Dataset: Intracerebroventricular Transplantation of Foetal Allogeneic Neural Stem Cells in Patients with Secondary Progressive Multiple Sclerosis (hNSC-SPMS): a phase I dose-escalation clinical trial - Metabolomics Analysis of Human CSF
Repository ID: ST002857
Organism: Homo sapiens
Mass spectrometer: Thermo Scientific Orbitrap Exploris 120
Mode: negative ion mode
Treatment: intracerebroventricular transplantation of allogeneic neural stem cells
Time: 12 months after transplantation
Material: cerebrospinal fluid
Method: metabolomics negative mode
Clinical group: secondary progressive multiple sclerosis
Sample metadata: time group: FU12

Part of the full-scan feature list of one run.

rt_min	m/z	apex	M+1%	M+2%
0.83	564.8741	3.9e5	17	-
0.83	588.8354	3.6e5	-	-
0.83	173.1044	3.4e5	-	-
0.83	612.7964	3.0e5	-	-
0.83	368.9194	2.8e5	-	-
0.83	460.9254	2.5e5	-	-
0.83	326.9089	2.5e5	-	-
0.83	506.8322	2.3e5	-	-
0.83	208.9860	2.3e5	-	-
0.83	546.8248	2.1e5	-	-
0.83	694.7996	1.9e5	-	-
0.83	734.7921	1.8e5	-	-
0.83	526.8972	1.7e5	-	-
0.83	432.8732	1.6e5	-	-
0.83	710.8310	1.5e5	-	-
0.83	498.8449	1.5e5	-	-
0.83	145.0982	1.5e5	-	-
0.83	514.8763	1.4e5	-	-
0.83	776.8025	1.4e5	-	-
0.83	566.8898	1.3e5	-	-
0.83	686.8124	1.3e5	-	-
0.83	628.7706	1.2e5	-	-
0.83	644.8016	1.1e5	-	-
0.83	800.7632	1.1e5	-	-
0.83	882.7665	1.0e5	-	-
0.83	620.8405	1.0e5	-	-
0.83	750.7659	9.3e4	-	-
0.83	492.9065	7.6e4	-	-
0.83	306.9370	6.6e4	-	-
0.83	504.9516	6.6e4	-	-
0.83	930.6886	6.6e4	-	-
0.83	458.9098	6.4e5	-	-
0.83	482.8711	4.8e5	-	-
0.83	244.9631	4.7e5	-	-
0.83	220.9446	4.3e5	-	-
0.83	498.9024	4.2e5	-	-
0.83	400.8679	4.1e5	-	-
0.83	338.9298	3.2e5	-	-
0.83	286.9164	3.1e5	-	-
0.83	522.8635	2.9e5	-	-
0.83	256.9268	2.7e5	-	-
0.83	408.9119	2.6e5	-	-
0.83	628.8277	2.3e5	-	-
0.83	580.8481	1.9e5	-	-
0.83	474.8837	1.9e5	-	-
0.83	652.7891	1.6e5	-	-
0.83	824.7253	1.4e5	-	-
0.83	538.8374	1.2e5	-	-
0.83	326.9664	1.2e5	-	-
0.83	840.6985	1.2e5	-	-
0.83	144.9754	1.2e5	-	-
0.83	710.7740	1.1e5	-	-
0.83	450.8967	9.5e4	-	-
0.83	408.8547	8.1e4	-	-
0.83	272.9007	8.0e4	-	-
0.83	774.7269	7.3e4	-	-
0.83	656.8228	6.9e4	-	-
0.83	394.8963	6.7e4	-	-
0.83	310.9350	1.1e6	5	-
0.83	228.9318	9.7e5	-	-
0.83	376.9067	7.5e5	6	-
0.83	416.8993	5.8e5	-	-
0.83	190.9550	4.6e5	-	-
0.83	334.8962	4.0e5	-	-
0.83	268.9244	3.9e5	-	-
0.83	294.9036	2.6e5	-	-
0.83	378.9223	2.4e5	-	-
0.83	392.8806	1.9e5	-	-
0.83	328.9012	1.9e5	-	-
0.83	444.8942	1.9e5	-	-
0.83	440.8604	1.9e5	-	-
0.83	344.9323	1.5e5	-	-
0.83	604.8094	1.5e5	-	-
0.83	350.8701	1.3e5	-	-
0.83	145.0619	1.1e5	-	-
0.83	246.8979	1.1e5	-	-
0.83	362.8911	1.0e5	-	-
0.83	416.8419	9.9e4	-	-
0.83	354.9038	9.6e4	-	-
0.83	522.8064	8.6e4	-	-
0.83	230.9475	8.2e4	-	-
0.83	176.9837	8.1e4	-	-
0.83	288.9320	7.5e4	-	-
0.83	408.8833	7.0e4	-	-
0.84	162.9601	1.2e6	-	-
0.84	188.9393	4.0e5	-	-
0.84	262.9293	2.7e5	-	-
0.84	244.9058	2.4e5	-	-
0.84	296.9193	1.7e5	-	-
0.84	312.9142	1.1e5	-	-
0.84	220.9187	7.9e4	-	-
0.84	168.9731	6.9e4	-	-
0.84	456.8343	6.5e4	-	-
0.84	122.9676	2.6e5	-	-
0.84	304.9399	1.8e5	-	-
0.84	368.8935	1.2e5	-	-
0.84	184.9680	1.0e5	-	-
0.84	166.9574	7.2e4	-	-
0.85	222.9368	3.6e5	-	-
0.85	180.9262	2.7e5	-	-
0.85	178.9340	1.6e5	-	-
0.85	206.9499	1.5e5	-	-
0.85	224.9338	1.3e5	-	-
0.85	182.9232	7.6e4	-	-
0.85	198.9627	6.6e4	-	-
0.85	140.9782	1.4e5	-	-
0.85	264.9263	7.6e4	-	-
0.85	206.9289	6.9e4	-	-
0.86	156.9650	9.0e4	-	-
0.86	76.9590	6.5e4	-	-
0.87	74.9619	1.6e5	-	-
0.87	148.0438	6.8e4	-	-
0.88	290.9450	7.5e4	-	-
0.89	180.0666	1.0e6	10	-
0.89	151.0262	3.5e5	-	-
0.89	135.0313	2.1e5	-	-
0.89	262.0697	1.5e5	-	-
0.89	202.0486	1.0e5	-	-
0.89	243.0622	6.6e5	9	-
0.89	279.0390	1.9e5	-	-
0.89	131.0714	1.7e5	-	-
0.90	212.0904	3.4e5	9	-
0.90	170.0799	1.8e5	-	-
0.90	198.0748	9.3e4	-	-
0.90	252.0829	8.1e4	-	-
0.90	241.0121	6.9e4	-	-
0.90	188.0460	8.5e4	-	-
0.91	96.9697	1.6e5	-	-
0.91	101.0608	8.9e4	-	-
0.91	135.8948	8.5e4	-	-
0.92	136.8917	2.3e5	-	-
0.92	134.8947	6.9e5	-	-
0.93	195.9059	8.4e4	-	-
0.96	194.9059	5.4e5	-	-
0.96	68.0142	1.5e5	-	-
0.97	193.9631	1.0e5	-	-
1.01	94.9251	9.2e4	-	-
1.03	267.0735	6.7e4	-	-
1.05	126.9647	5.0e5	-	-
1.06	129.0558	6.2e5	7	-
1.07	109.0408	7.5e4	-	-
1.07	164.0717	1.5e5	-	-
1.08	126.9647	5.2e5	-	-
1.08	172.9942	8.3e4	-	-
1.10	126.9647	5.1e5	-	-
1.10	161.0456	2.1e5	-	-
1.12	92.9281	1.3e5	-	-
1.14	126.9647	5.0e5	-	-
1.16	83.0251	4.4e5	-	-
1.16	86.0248	9.6e4	-	-
1.19	174.9547	1.1e5	-	-
1.19	164.0718	8.4e5	11	-
1.20	161.0456	2.0e5	-	-
1.20	96.9601	1.9e5	-	-
1.22	93.0207	1.1e5	-	-
1.22	114.9341	1.1e5	-	-
1.24	113.0357	7.5e4	-	-
1.24	75.0088	1.8e5	-	-
1.24	144.9993	8.4e4	-	-
1.25	98.0248	1.9e5	-	-
1.25	176.9811	1.0e5	-	-
1.26	96.9601	1.9e5	-	-
1.26	161.0126	7.1e4	-	-
1.27	91.0221	1.2e5	-	-
1.28	165.8374	8.2e4	-	-
1.28	120.0316	1.9e5	-	-
1.29	172.9942	3.1e5	-	-
1.29	204.0264	8.1e4	-	-
1.29	117.0044	6.9e4	-	-
1.30	202.0264	8.0e5	-	-
1.30	189.0074	3.0e5	8	-
1.30	222.9767	9.7e4	-	-
1.30	343.0372	1.3e5	-	-
1.31	285.0262	7.5e4	-	-
1.31	301.0267	1.8e5	-	-
1.31	114.9341	1.2e5	-	-
1.31	87.0088	1.1e5	-	-
1.31	163.8404	7.3e4	-	-
1.31	184.0102	6.9e4	-	-
1.31	334.9770	6.8e4	-	-
1.32	159.0150	4.6e5	-	-
1.32	236.9923	2.8e5	-	-
1.33	68.0142	1.3e5	-	-
1.33	96.9601	1.7e5	-	-
1.34	91.0221	1.2e5	-	-
1.34	117.0194	6.9e4	-	-
1.36	287.0110	1.1e5	-	-
1.36	87.0088	1.1e5	-	-
1.37	115.0514	1.1e5	-	-
1.37	99.0200	6.8e4	-	-
1.37	329.0216	7.1e4	-	-
1.37	85.0044	6.6e4	-	-
1.38	68.0142	1.3e5	-	-
1.40	160.0158	6.3e4	-	-
1.41	161.0456	2.0e5	-	-
1.41	96.9601	1.8e5	-	-
1.41	335.9748	8.3e4	-	-
1.42	120.0316	2.1e5	-	-
1.44	74.0248	2.1e5	-	-
1.46	103.0401	2.4e5	-	-
1.46	312.8229	8.2e4	-	-
1.47	161.0456	2.0e5	-	-
1.47	86.0248	1.1e5	-	-
1.49	93.0207	1.1e5	-	-
1.51	96.9601	1.6e5	-	-
1.51	97.0408	8.6e4	-	-
1.52	71.0139	9.6e4	-	-
1.53	174.9925	2.1e5	-	-
1.53	271.9405	6.6e4	-	-
1.54	155.0018	1.3e5	-	-
1.54	94.9806	1.0e5	-	-
1.55	120.0316	2.0e5	-	-
1.58	134.8947	1.1e5	-	-
1.59	98.0248	2.0e5	-	-
1.59	75.0088	1.9e5	-	-
1.59	120.0316	1.9e5	-	-
1.62	170.8333	6.8e4	-	-
1.65	121.0296	7.4e4	-	-
1.66	160.9769	6.4e4	-	-
1.66	93.0207	1.1e5	-	-
1.67	72.0091	6.4e4	-	-
1.69	115.0513	9.8e4	-	-
1.70	98.0248	1.8e5	-	-
1.71	157.1234	1.1e5	-	-
1.72	74.0248	2.1e5	-	-
1.72	202.9874	7.0e5	-	-
1.72	303.9612	6.6e4	-	-
1.73	283.0286	4.7e5	-	-
1.73	172.9942	3.1e5	-	-
1.73	103.0401	2.1e5	-	-
1.73	74.0248	2.0e5	-	-
1.74	344.9990	8.4e4	-	-
1.74	269.0130	2.8e5	5	-
1.74	316.9790	1.1e5	-	-
1.74	254.9973	9.5e4	-	-
1.75	158.1187	2.5e5	11	-
1.75	134.0473	2.2e5	-	-
1.76	174.9546	1.6e5	-	-
1.76	317.9768	1.2e5	-	-
1.76	284.9906	1.1e5	-	-
1.76	241.0830	1.3e5	-	-
1.76	247.1187	1.2e5	-	-
1.76	359.0147	1.2e5	21	-
1.76	188.0133	1.0e5	-	-
1.76	220.9960	7.7e4	-	-
1.77	177.9682	3.4e5	-	-
1.77	211.0836	7.6e4	-	-
1.77	188.9718	1.7e5	-	-
1.77	299.0063	1.7e5	10	-
1.77	151.0432	1.6e5	-	-
1.78	212.0024	1.1e5	-	-
1.78	271.0701	1.1e5	-	-
1.78	85.0295	2.0e5	-	-
1.78	126.9051	1.7e5	-	-
1.78	106.0411	1.4e5	-	-
1.78	158.9391	1.3e5	-	-
1.78	177.0406	9.2e4	-	-
1.78	199.0977	9.0e4	-	-
1.78	176.9501	6.5e4	-	-
1.78	202.9874	8.8e5	-	-
1.78	261.1344	2.5e5	-	-
1.78	176.9703	7.0e4	-	-
1.78	100.9337	6.4e4	-	-
1.79	157.0871	4.6e5	8	-
1.79	221.9580	3.0e5	-	-
1.79	220.9602	1.8e5	-	-
1.79	180.0545	1.6e5	-	-
1.79	163.8404	1.3e5	-	-
1.79	91.0221	1.2e5	-	-
1.79	165.8374	1.1e5	-	-
1.79	247.0449	7.8e4	-	-
1.79	191.0563	7.7e4	-	-
1.79	222.9557	6.7e4	-	-
1.79	207.0122	2.3e5	-	-
1.79	227.0411	1.8e5	-	-
1.79	171.0483	1.3e5	-	-
1.79	360.2392	8.7e4	-	-
1.79	182.0095	6.9e4	-	-
1.80	183.0048	5.4e5	-	-
1.80	221.1214	3.4e5	-	-
1.80	178.0669	2.6e5	-	-
1.80	149.0096	2.5e5	-	-
1.80	168.0198	2.0e5	-	-
1.80	213.0256	1.9e5	-	-
1.80	169.0870	1.2e5	-	-
1.80	169.0170	1.2e5	-	-
1.80	238.9689	1.1e5	-	-
1.80	168.9894	8.1e5	-	-
1.80	183.1027	4.1e5	10	-
1.80	212.9792	3.4e5	-	-
1.80	159.1027	3.4e5	-	-
1.80	215.1289	3.0e5	-	-
1.80	185.0747	2.8e5	-	-
1.80	165.0557	1.5e5	-	-
1.80	287.1500	1.1e5	-	-
1.81	221.0819	1.3e6	-	-
1.81	275.1500	7.6e4	-	-
1.81	255.1239	6.7e4	-	-
1.81	214.1449	5.1e5	-	-
1.81	192.0826	2.1e5	-	-
1.81	417.2131	1.5e5	-	-
1.81	213.1132	1.0e5	-	-
1.81	162.0197	9.5e4	-	-
1.81	211.0975	6.7e4	-	-
1.82	236.0962	6.4e5	-	-
1.82	205.0721	1.7e5	-	-
1.82	239.1288	1.3e5	-	-
1.82	96.9601	1.2e5	-	-
1.82	353.1181	1.2e5	-	-
1.82	257.1394	1.0e5	-	-
1.82	148.0404	8.1e5	8	-
1.82	241.0725	6.1e5	37	-
1.82	301.1657	2.9e5	-	-
1.82	245.1394	2.8e5	-	-
1.82	192.0666	7.8e4	-	-
1.83	225.0076	1.3e6	-	-
1.83	253.1445	7.3e5	18	-
1.83	229.1445	5.1e5	-	-
1.83	249.0779	4.9e5	-	-
1.83	497.1675	4.6e5	-	-
1.83	173.1183	4.3e5	-	-
1.83	115.0765	4.0e5	-	-
1.83	278.9949	3.6e5	-	-
1.83	149.0608	3.5e5	-	-
1.83	226.0072	2.1e5	-	-
1.83	359.1711	1.8e5	-	-
1.83	269.1396	1.2e5	-	-
1.83	289.1657	1.1e5	-	-
1.83	431.2287	6.8e5	21	-
1.83	225.1132	1.9e5	-	-
1.83	207.1027	1.2e5	-	-
1.83	122.0248	6.4e4	-	-
1.83	228.1605	1.3e6	-	-
1.83	255.0878	5.9e5	24	-
1.83	162.0456	3.8e5	-	-
1.83	180.0561	3.5e5	-	-
1.83	163.0252	2.6e5	-	-
1.83	241.1445	1.9e5	-	-
1.83	243.0697	1.8e5	-	-
1.83	185.0819	1.5e5	-	-
1.83	303.1449	1.2e5	-	-
1.83	215.0331	1.2e5	-	-
1.83	301.0058	9.4e4	-	-
1.83	207.0512	9.1e4	-	-
1.83	197.1183	8.7e4	-	-
1.83	127.0401	7.3e4	-	-
1.84	315.1813	1.4e6	20	-
1.84	219.0877	1.2e5	-	-
1.84	157.0690	1.1e5	-	-
1.84	235.1008	1.0e5	-	-
1.84	93.0013	9.5e4	-	-
1.84	277.0754	8.1e4	-	-
1.84	167.0201	9.2e5	-	-
1.84	285.1344	8.3e5	15	-
1.84	230.1398	6.3e5	-	-
1.84	228.0409	4.0e5	-	-
1.84	262.1660	3.0e5	-	-
1.84	216.1241	1.8e5	-	-
1.84	87.0088	1.4e5	-	-
1.84	209.0819	1.2e5	-	-
1.84	94.9806	1.1e5	-	-
1.84	307.0527	7.5e4	-	-
1.84	369.1740	6.6e4	-	-
1.85	243.1601	1.4e6	-	-
1.85	175.0796	1.9e5	-	-
1.85	91.0221	1.6e5	-	-
1.85	211.0612	1.5e5	-	-
1.85	237.0441	1.3e5	-	-
1.85	209.1116	7.6e4	-	-
1.85	380.0506	6.6e4	-	-
1.85	300.0435	2.6e5	19	-
1.85	249.1530	2.2e5	-	-
1.85	225.1245	1.7e5	-	-
1.85	321.0683	1.2e5	-	-
1.85	356.0162	1.2e5	-	-
1.85	363.0604	9.3e4	-	-
1.85	231.0876	6.7e4	-	-
1.85	223.1340	6.5e4	-	-
1.86	201.1132	2.6e5	-	-
1.86	377.0217	1.7e5	-	-
1.86	211.1339	1.3e5	-	-
1.86	241.1080	9.8e4	-	-
1.86	263.0597	8.9e4	-	-
1.86	223.1007	7.7e4	-	-
1.86	355.0286	7.4e4	-	-
1.86	163.0765	7.1e4	-	-
1.86	331.1399	6.9e4	-	-
1.86	185.1183	1.0e6	9	-
1.86	175.0616	5.8e5	-	-
1.86	267.0725	2.1e5	-	-
1.86	267.1602	1.3e5	-	-
1.86	177.0952	1.0e5	-	-
1.86	101.0608	9.3e4	-	-
1.86	305.1606	8.6e4	-	-
1.86	303.1813	8.6e4	-	-
1.86	87.0452	8.5e4	-	-
1.86	287.1137	6.8e4	-	-
1.86	342.0007	6.6e4	-	-
1.86	325.1480	6.5e4	-	-
1.87	447.1344	1.4e6	21	-
